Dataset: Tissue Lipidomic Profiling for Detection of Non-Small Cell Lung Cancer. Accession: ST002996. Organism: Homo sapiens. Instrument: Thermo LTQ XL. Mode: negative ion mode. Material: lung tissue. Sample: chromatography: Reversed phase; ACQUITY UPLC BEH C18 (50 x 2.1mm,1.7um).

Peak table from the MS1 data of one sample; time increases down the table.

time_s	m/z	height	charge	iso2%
937	237.8702	2.9e4	-	-
937	154.0244	2.9e4	-	-
937	264.0634	2.8e4	-	-
937	173.0448	2.7e4	-	-
937	685.6092	2.7e4	-	-
938	377.0848	3.2e5	1	29
938	146.9645	3.0e5	-	-
938	187.9406	2.6e5	-	-
938	257.8184	1.6e5	-	-
938	341.1082	1.6e5	1	-
938	288.0719	1.2e5	-	-
938	160.8913	1.2e5	-	-
938	119.9454	1.2e5	-	-
938	176.0088	9.6e4	-	-
938	160.0138	8.4e4	-	-
938	242.9427	8.1e4	-	-
938	165.0179	7.9e4	-	-
938	146.0444	7.7e4	-	-
938	456.1043	7.7e4	-	-
938	184.8885	6.6e4	-	-
938	187.0249	5.6e4	-	-
938	255.9285	5.4e4	-	-
938	167.8353	4.7e4	-	-
938	223.0100	4.5e4	-	-
938	132.0287	4.5e4	-	-
938	240.8701	4.0e4	-	-
938	309.1715	3.8e4	-	-
938	230.0312	3.7e4	-	-
938	167.0085	3.7e4	-	-
938	298.0692	3.4e4	-	-
938	254.9257	3.3e4	-	-
938	224.8792	3.3e4	-	-
938	229.9150	3.3e4	-	-
938	159.8835	3.2e4	-	-
938	202.0352	3.2e4	-	-
938	159.9776	3.0e4	-	-
938	192.0038	2.9e4	-	-
938	228.1595	2.9e4	-	-
940	133.0126	1.0e5	-	-
940	162.8377	8.4e4	-	-
940	132.9219	6.0e4	-	-
940	186.8868	5.7e4	-	-
940	219.8444	5.3e4	-	-
940	204.0039	5.3e4	-	-
940	135.9695	4.6e4	-	-
940	134.8737	3.6e4	-	-
941	299.9184	2.3e5	1	-
941	404.1037	1.1e5	-	-
941	173.8300	9.4e4	-	-
941	726.4978	7.7e4	2	-
941	102.9552	5.7e4	-	-
941	259.8155	5.4e4	-	-
941	192.8892	5.2e4	-	-
941	1095.9059	5.2e4	1	-
941	470.1509	5.0e4	-	-
941	1121.9216	4.9e4	-	-
941	215.0194	4.9e4	-	-
941	219.8776	4.5e4	-	-
941	194.0195	3.9e4	-	-
941	188.9407	3.9e4	-	-
941	197.8510	3.6e4	-	-
941	180.0036	3.2e4	-	-
941	136.8615	2.9e4	-	-
941	954.8482	2.9e4	-	-
941	209.0657	2.8e4	-	-
941	140.8984	2.8e4	-	-
942	223.9836	7.0e4	-	-
942	158.8917	5.8e4	-	-
942	260.7711	5.0e4	-	-
942	232.9303	4.8e4	-	-
942	206.0196	4.1e4	-	-
942	325.1837	3.8e4	-	-
942	207.1015	3.4e4	-	-
942	211.8815	3.1e4	-	-
942	219.0147	2.9e4	-	-
942	179.0197	2.7e4	-	-
943	136.9977	2.2e5	-	-
943	195.8540	4.2e4	-	-
943	147.0185	3.2e4	-	-
943	194.0559	2.9e4	-	-
943	221.0303	2.7e4	-	-
944	205.8386	3.1e4	-	-
945	197.8068	4.6e5	-	-
945	195.8097	3.8e5	-	-
945	246.8517	7.8e4	-	-
945	201.8009	5.3e4	-	-
945	166.0245	3.6e4	-	-
945	408.1713	2.8e4	-	-
947	118.8981	3.3e4	-	-
948	163.0248	3.9e4	-	-
950	224.8024	3.4e4	-	-
953	135.0297	1.7e5	-	-
954	407.1678	1.0e5	-	-
955	212.9098	2.6e5	-	-
956	101.9792	1.7e5	-	-
956	274.9814	1.4e5	-	-
956	196.0274	8.2e4	-	-
956	161.9770	5.9e4	-	-
956	164.8941	5.8e4	-	-
956	271.0055	5.6e4	-	-
